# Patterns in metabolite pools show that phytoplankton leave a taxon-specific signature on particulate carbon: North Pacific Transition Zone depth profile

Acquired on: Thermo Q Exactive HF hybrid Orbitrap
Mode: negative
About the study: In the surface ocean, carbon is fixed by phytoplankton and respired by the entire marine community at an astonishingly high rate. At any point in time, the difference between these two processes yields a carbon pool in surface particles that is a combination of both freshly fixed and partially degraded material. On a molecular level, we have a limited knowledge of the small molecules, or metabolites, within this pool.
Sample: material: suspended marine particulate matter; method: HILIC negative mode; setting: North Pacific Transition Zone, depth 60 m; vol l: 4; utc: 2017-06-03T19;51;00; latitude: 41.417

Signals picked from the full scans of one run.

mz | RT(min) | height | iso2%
79.956 | 4.00 | 1.4e5 | -
167.053 | 4.00 | 1.2e5 | -
311.169 | 4.04 | 1.1e5 | -
215.074 | 4.06 | 1.1e5 | -
81.045 | 4.08 | 2.1e5 | -
82.953 | 4.08 | 1.7e5 | -
143.070 | 4.08 | 1.2e5 | -
186.007 | 4.09 | 1.6e5 | -
61.010 | 4.12 | 1.9e5 | -
115.075 | 4.14 | 4.5e5 | -
160.911 | 4.14 | 1.2e5 | -
84.008 | 4.15 | 3.3e5 | -
88.003 | 4.18 | 1.7e5 | -
238.128 | 4.18 | 1.2e5 | -
60.974 | 4.20 | 1.8e5 | -
132.056 | 4.20 | 1.7e5 | -
187.061 | 4.21 | 1.1e5 | -
152.038 | 4.24 | 2.4e5 | -
116.906 | 4.26 | 9.8e4 | -
107.035 | 4.29 | 3.7e5 | -
171.066 | 4.29 | 1.3e5 | -
227.558 | 4.30 | 2.2e5 | -
246.058 | 4.30 | 8.2e4 | -
160.911 | 4.32 | 9.9e4 | -
78.918 | 4.34 | 1.7e5 | -
100.985 | 4.38 | 1.5e5 | -
82.029 | 4.40 | 2.3e5 | -
109.040 | 4.41 | 4.5e5 | -
81.045 | 4.41 | 2.3e5 | -
261.097 | 4.41 | 1.4e5 | -
102.055 | 4.41 | 1.1e5 | -
148.051 | 4.41 | 1.1e5 | -
336.328 | 4.41 | 8.7e4 | -
249.971 | 4.43 | 1.9e5 | -
61.009 | 4.44 | 1.7e5 | -
238.128 | 4.44 | 1.0e5 | -
194.076 | 4.46 | 1.3e5 | -
115.039 | 4.47 | 2.9e5 | -
60.957 | 4.47 | 2.7e5 | -
281.249 | 4.47 | 9.4e4 | -
61.005 | 4.49 | 2.2e5 | -
61.011 | 4.49 | 1.3e5 | -
60.974 | 4.53 | 2.1e5 | -
102.055 | 4.53 | 1.5e5 | -
158.008 | 4.53 | 1.3e5 | -
101.023 | 4.56 | 1.3e5 | -
139.032 | 4.58 | 1.5e5 | -
160.911 | 4.60 | 1.2e5 | -
91.039 | 4.60 | 1.1e5 | -
311.169 | 4.66 | 1.3e5 | -
325.185 | 4.66 | 8.1e4 | -
61.009 | 4.67 | 1.8e5 | -
238.128 | 4.67 | 1.3e5 | -
82.960 | 4.67 | 1.1e5 | -
123.055 | 4.69 | 2.1e5 | -
171.066 | 4.69 | 1.4e5 | -
158.911 | 4.69 | 1.1e5 | -
115.075 | 4.70 | 3.9e5 | -
227.554 | 4.70 | 2.0e5 | -
118.903 | 4.70 | 1.0e5 | -
112.985 | 4.70 | 8.5e4 | -
117.018 | 4.72 | 1.5e5 | -
93.000 | 4.73 | 4.1e5 | -
60.979 | 4.75 | 2.0e5 | -
96.008 | 4.75 | 1.1e5 | -
235.122 | 4.75 | 9.6e4 | -
78.918 | 4.81 | 2.2e5 | -
60.979 | 4.82 | 2.0e5 | -
118.040 | 4.82 | 1.6e5 | -
336.328 | 4.82 | 1.0e5 | -
227.557 | 4.84 | 2.1e5 | -
238.128 | 4.84 | 1.0e5 | -
61.018 | 4.85 | 4.0e5 | -
61.009 | 4.85 | 2.4e5 | -
360.715 | 4.85 | 1.8e5 | -
96.976 | 4.85 | 1.2e5 | -
91.029 | 4.87 | 4.4e5 | -
82.040 | 4.87 | 4.1e5 | -
132.056 | 4.87 | 3.8e5 | -
82.029 | 4.87 | 2.8e5 | -
81.045 | 4.87 | 2.8e5 | -
86.024 | 4.87 | 2.8e5 | -
120.056 | 4.87 | 2.7e5 | -
145.051 | 4.87 | 2.5e5 | -
124.051 | 4.87 | 2.2e5 | -
107.024 | 4.87 | 1.6e5 | -
121.051 | 4.87 | 1.5e5 | -
148.051 | 4.87 | 1.5e5 | -
134.035 | 4.87 | 1.5e5 | -
98.024 | 4.87 | 1.5e5 | -
147.067 | 4.87 | 1.0e5 | -
130.040 | 4.87 | 1.0e5 | -
188.905 | 4.88 | 3.1e5 | -
123.055 | 4.90 | 2.0e5 | -
316.739 | 4.90 | 1.9e5 | -
61.037 | 4.90 | 1.6e5 | -
71.013 | 4.92 | 3.9e5 | -
143.071 | 4.92 | 1.1e5 | -
325.185 | 4.92 | 9.6e4 | -
60.975 | 4.93 | 1.7e5 | -
362.715 | 4.95 | 1.6e5 | -
79.956 | 4.95 | 1.2e5 | -
210.059 | 4.95 | 1.1e5 | -
137.940 | 4.96 | 1.6e5 | -
129.091 | 4.98 | 1.8e5 | -
444.200 | 4.98 | 1.1e5 | -
146.965 | 4.99 | 2.3e5 | -
273.077 | 5.01 | 2.3e5 | -
61.027 | 5.02 | 3.7e5 | -
171.066 | 5.04 | 1.3e5 | -
61.009 | 5.05 | 2.3e5 | -
63.991 | 5.05 | 1.7e5 | -
64.000 | 5.08 | 1.2e5 | -
268.072 | 5.11 | 1.4e5 | -
227.556 | 5.13 | 2.0e5 | -
60.974 | 5.13 | 2.0e5 | -
158.008 | 5.15 | 1.3e5 | -
100.003 | 5.15 | 1.1e5 | -
226.054 | 5.15 | 1.1e5 | -
61.998 | 5.18 | 2.2e5 | -
61.005 | 5.18 | 2.0e5 | -
171.066 | 5.18 | 9.3e4 | -
199.170 | 5.19 | 1.5e5 | -
61.037 | 5.19 | 1.2e5 | -
117.055 | 5.19 | 9.4e4 | -
107.035 | 5.21 | 2.3e5 | -
309.113 | 5.21 | 1.2e5 | -
158.911 | 5.24 | 1.2e5 | -
238.128 | 5.24 | 1.0e5 | -
238.109 | 5.25 | 2.3e5 | -
178.081 | 5.25 | 2.3e5 | -
213.073 | 5.25 | 1.3e5 | -
325.185 | 5.25 | 1.0e5 | -
99.044 | 5.25 | 9.4e4 | -
61.027 | 5.27 | 3.6e5 | -
60.957 | 5.27 | 2.6e5 | -
61.006 | 5.27 | 1.4e5 | -
100.039 | 5.28 | 1.5e5 | -
226.054 | 5.28 | 1.3e5 | -
72.992 | 5.30 | 1.8e5 | -
96.976 | 5.30 | 1.5e5 | -
116.906 | 5.30 | 7.5e4 | -
116.928 | 5.31 | 4.0e5 | -
60.974 | 5.31 | 1.8e5 | -
293.177 | 5.31 | 9.0e4 | -
135.097 | 5.33 | 2.0e5 | -
193.066 | 5.33 | 1.7e5 | -
158.008 | 5.34 | 1.4e5 | -
241.996 | 5.34 | 1.0e5 | -
281.249 | 5.36 | 1.6e5 | -
152.038 | 5.36 | 1.4e5 | -
81.045 | 5.39 | 1.7e5 | -
79.956 | 5.39 | 1.2e5 | -
227.552 | 5.40 | 2.3e5 | -
325.185 | 5.42 | 1.1e5 | -
112.985 | 5.42 | 9.8e4 | -
61.009 | 5.43 | 2.1e5 | -
171.066 | 5.45 | 1.1e5 | -
91.039 | 5.46 | 3.4e5 | -
78.918 | 5.46 | 1.7e5 | -
238.128 | 5.46 | 1.4e5 | -
390.176 | 5.49 | 1.6e5 | -
109.040 | 5.51 | 4.5e5 | -
107.035 | 5.51 | 4.3e5 | -
91.029 | 5.51 | 2.9e5 | -
86.024 | 5.51 | 2.2e5 | -
132.056 | 5.51 | 1.8e5 | -
110.035 | 5.51 | 1.3e5 | -
155.034 | 5.51 | 8.3e4 | -
60.974 | 5.53 | 2.1e5 | -
309.113 | 5.53 | 1.3e5 | -
180.090 | 5.54 | 1.4e5 | -
118.903 | 5.54 | 9.0e4 | -
338.910 | 5.57 | 1.8e5 | -
172.007 | 5.60 | 1.5e5 | -
60.979 | 5.60 | 1.3e5 | -
437.803 | 5.62 | 2.5e5 | -
136.040 | 5.63 | 2.6e5 | -
227.554 | 5.63 | 2.1e5 | -
241.996 | 5.65 | 9.2e4 | -
158.008 | 5.65 | 9.2e4 | -
117.937 | 5.66 | 1.8e5 | -
430.835 | 5.66 | 1.7e5 | -
223.799 | 5.66 | 7.9e4 | -
130.930 | 5.68 | 3.9e5 | -
435.805 | 5.68 | 2.5e5 | -
385.731 | 5.68 | 1.3e5 | -
439.801 | 5.68 | 1.0e5 | -
134.864 | 5.68 | 8.3e4 | -
216.830 | 5.69 | 4.6e5 | -
125.899 | 5.69 | 4.4e5 | -
305.764 | 5.69 | 3.3e5 | -
517.770 | 5.69 | 3.0e5 | -
383.733 | 5.69 | 2.6e5 | -
105.935 | 5.69 | 2.5e5 | -
515.772 | 5.69 | 2.2e5 | -
127.896 | 5.69 | 1.9e5 | -
132.929 | 5.69 | 1.9e5 | -
196.866 | 5.69 | 1.7e5 | -
394.697 | 5.69 | 1.6e5 | -
114.019 | 5.69 | 8.8e4 | -
132.056 | 5.71 | 2.6e5 | -
194.868 | 5.71 | 1.9e5 | -
107.933 | 5.71 | 1.8e5 | -
60.974 | 5.71 | 1.8e5 | -
392.699 | 5.71 | 1.7e5 | -
336.328 | 5.71 | 1.1e5 | -
301.768 | 5.72 | 3.2e5 | -
381.735 | 5.72 | 1.7e5 | -
281.249 | 5.72 | 1.1e5 | -
61.009 | 5.74 | 1.9e5 | -
243.063 | 5.74 | 1.7e5 | -
61.027 | 5.75 | 3.5e5 | -
348.870 | 5.75 | 2.1e5 | -
227.202 | 5.75 | 2.0e5 | -
115.932 | 5.75 | 1.3e5 | -
132.867 | 5.77 | 1.6e5 | -
251.079 | 5.77 | 1.3e5 | -
112.984 | 5.77 | 1.3e5 | -
143.071 | 5.77 | 8.7e4 | -
111.019 | 5.80 | 2.1e5 | -
346.872 | 5.81 | 3.1e5 | -
61.004 | 5.83 | 1.8e5 | -
158.008 | 5.85 | 1.0e5 | -
60.870 | 5.86 | 4.7e5 | -
96.976 | 5.86 | 1.1e5 | -
123.055 | 5.88 | 1.6e5 | -
60.980 | 5.89 | 2.0e5 | -
107.035 | 5.91 | 4.3e5 | -
132.056 | 5.91 | 2.6e5 | -
268.072 | 5.92 | 1.5e5 | -
160.911 | 5.92 | 1.2e5 | -
226.054 | 5.94 | 1.2e5 | -
325.185 | 5.95 | 1.1e5 | -
184.007 | 5.95 | 1.0e5 | -
61.998 | 5.97 | 1.6e5 | -
238.128 | 5.97 | 1.1e5 | -
98.024 | 5.98 | 1.6e5 | -
116.906 | 5.98 | 9.0e4 | -
311.169 | 6.00 | 1.0e5 | -
210.059 | 6.06 | 1.0e5 | -
61.009 | 6.09 | 2.4e5 | -
78.918 | 6.09 | 1.4e5 | -
251.079 | 6.10 | 1.4e5 | -
60.974 | 6.13 | 1.9e5 | -
293.177 | 6.13 | 1.1e5 | -
206.047 | 6.15 | 1.9e5 | -
336.328 | 6.15 | 1.3e5 | -
92.024 | 6.16 | 4.7e5 | -
227.551 | 6.16 | 2.1e5 | -
110.035 | 6.16 | 1.9e5 | -
123.055 | 6.16 | 1.8e5 | -
111.019 | 6.16 | 1.6e5 | -
72.992 | 6.16 | 1.4e5 | -
171.066 | 6.16 | 1.4e5 | -
61.027 | 6.18 | 3.5e5 | -
82.029 | 6.18 | 2.4e5 | -
102.055 | 6.20 | 1.4e5 | -
61.004 | 6.21 | 2.0e5 | -
281.249 | 6.21 | 1.1e5 | -
81.045 | 6.23 | 1.7e5 | -
79.956 | 6.23 | 1.5e5 | -
95.024 | 6.23 | 1.4e5 | -
96.976 | 6.24 | 1.4e5 | -
91.029 | 6.26 | 3.0e5 | -
116.906 | 6.26 | 8.3e4 | -
136.051 | 6.27 | 1.8e5 | -
148.051 | 6.27 | 1.7e5 | -
134.035 | 6.27 | 1.6e5 | -
129.055 | 6.29 | 1.8e5 | -
309.113 | 6.30 | 1.4e5 | -
158.911 | 6.30 | 1.3e5 | -
112.998 | 6.32 | 1.4e5 | -
60.980 | 6.36 | 2.8e5 | -
60.974 | 6.36 | 1.9e5 | -
167.053 | 6.36 | 1.5e5 | -
96.976 | 6.36 | 1.2e5 | -
116.928 | 6.42 | 3.8e5 | -
143.034 | 6.44 | 2.3e5 | -
249.970 | 6.45 | 1.5e5 | -
60.976 | 6.47 | 1.3e5 | -
226.054 | 6.50 | 1.4e5 | -
95.024 | 6.50 | 8.4e4 | -
61.008 | 6.51 | 1.7e5 | -
101.023 | 6.51 | 1.7e5 | -
82.960 | 6.51 | 9.9e4 | -
105.045 | 6.53 | 8.5e4 | -
60.967 | 6.54 | 2.5e5 | -
227.552 | 6.56 | 2.2e5 | -
78.918 | 6.57 | 1.7e5 | -
158.008 | 6.57 | 1.5e5 | -
143.071 | 6.57 | 1.2e5 | -
187.061 | 6.57 | 1.1e5 | -
72.992 | 6.59 | 1.6e5 | -
120.056 | 6.62 | 1.7e5 | -
60.957 | 6.63 | 2.7e5 | -
61.009 | 6.65 | 1.7e5 | -
100.039 | 6.65 | 1.4e5 | -
199.170 | 6.65 | 1.3e5 | -
116.906 | 6.65 | 9.4e4 | -
61.027 | 6.66 | 3.6e5 | -
110.035 | 6.66 | 1.6e5 | -
148.051 | 6.66 | 1.1e5 | -
133.051 | 6.66 | 9.4e4 | -
111.055 | 6.66 | 8.5e4 | -
238.128 | 6.68 | 1.2e5 | -
135.030 | 6.69 | 2.3e5 | -
117.018 | 6.69 | 1.6e5 | -
249.971 | 6.69 | 1.4e5 | -
61.010 | 6.69 | 1.3e5 | -
156.066 | 6.69 | 1.2e5 | -
82.029 | 6.71 | 2.2e5 | -
92.024 | 6.71 | 1.4e5 | -
100.960 | 6.72 | 1.8e5 | -
246.058 | 6.72 | 1.4e5 | -
60.975 | 6.74 | 2.2e5 | -
127.896 | 6.74 | 1.0e5 | -
128.034 | 6.74 | 9.9e4 | -
124.051 | 6.75 | 1.9e5 | -
157.050 | 6.75 | 1.8e5 | -
145.051 | 6.75 | 1.2e5 | -
136.051 | 6.75 | 1.2e5 | -
138.019 | 6.75 | 9.5e4 | -
61.008 | 6.77 | 2.0e5 | -
81.045 | 6.77 | 1.3e5 | -
130.930 | 6.81 | 2.2e5 | -
132.867 | 6.81 | 1.4e5 | -
293.176 | 6.81 | 9.5e4 | -
102.055 | 6.83 | 1.4e5 | -
140.071 | 6.83 | 1.2e5 | -
111.019 | 6.83 | 1.1e5 | -
110.071 | 6.83 | 9.8e4 | -
169.098 | 6.84 | 4.2e5 | -
134.035 | 6.84 | 1.2e5 | -
173.045 | 6.84 | 1.2e5 | -
152.002 | 6.86 | 3.2e5 | -
213.073 | 6.86 | 1.3e5 | -
96.976 | 6.87 | 1.4e5 | -
132.056 | 6.92 | 2.8e5 | -
78.918 | 6.92 | 1.6e5 | -
171.066 | 6.92 | 1.0e5 | -
199.170 | 6.92 | 9.3e4 | -
250.037 | 6.93 | 1.3e5 | -
72.992 | 6.93 | 1.3e5 | -
112.985 | 6.93 | 1.1e5 | -
60.979 | 6.96 | 1.6e5 | -
131.090 | 6.96 | 1.3e5 | -
112.998 | 6.98 | 1.6e5 | -
117.018 | 6.98 | 1.3e5 | -
60.974 | 7.01 | 2.1e5 | -
127.896 | 7.01 | 1.3e5 | -
226.054 | 7.01 | 1.0e5 | -
256.086 | 7.03 | 2.6e5 | -
187.061 | 7.03 | 1.3e5 | -
119.034 | 7.03 | 1.2e5 | -
164.035 | 7.04 | 1.3e5 | -
75.993 | 7.06 | 1.4e5 | -
172.957 | 7.07 | 9.4e4 | -
60.967 | 7.10 | 3.2e5 | -
129.055 | 7.10 | 1.4e5 | -
86.024 | 7.12 | 2.7e5 | -
148.051 | 7.12 | 2.4e5 | -
65.997 | 7.12 | 2.2e5 | -
134.035 | 7.12 | 2.0e5 | -
82.029 | 7.12 | 2.0e5 | -
150.067 | 7.12 | 1.9e5 | -
123.055 | 7.12 | 1.8e5 | -
99.019 | 7.12 | 1.2e5 | -
91.029 | 7.13 | 4.2e5 | -
82.040 | 7.13 | 3.2e5 | -
92.024 | 7.13 | 2.8e5 | -
227.550 | 7.13 | 2.3e5 | -
171.066 | 7.13 | 2.2e5 | -
68.013 | 7.13 | 2.2e5 | -
100.039 | 7.13 | 1.9e5 | -
110.035 | 7.13 | 1.7e5 | -
114.019 | 7.13 | 1.3e5 | -
107.024 | 7.13 | 1.1e5 | -
167.053 | 7.15 | 1.3e5 | -
173.045 | 7.16 | 1.4e5 | -
61.027 | 7.19 | 3.8e5 | -
126.997 | 7.19 | 2.9e5 | -
61.037 | 7.19 | 1.4e5 | -
205.867 | 7.22 | 2.9e5 | -
95.979 | 7.22 | 2.4e5 | -
137.940 | 7.22 | 1.8e5 | -
428.838 | 7.24 | 3.0e5 | -
60.976 | 7.24 | 1.8e5 | -
61.006 | 7.24 | 1.6e5 | -
148.043 | 7.25 | 1.5e5 | -
249.970 | 7.25 | 1.2e5 | -
216.830 | 7.25 | 1.1e5 | -
79.956 | 7.27 | 2.3e5 | -
72.992 | 7.27 | 1.6e5 | -
336.080 | 7.28 | 2.1e5 | -
126.986 | 7.30 | 3.6e5 | -
61.010 | 7.30 | 1.9e5 | -
106.980 | 7.30 | 1.3e5 | -
61.004 | 7.33 | 2.6e5 | -
125.994 | 7.34 | 2.2e5 | -
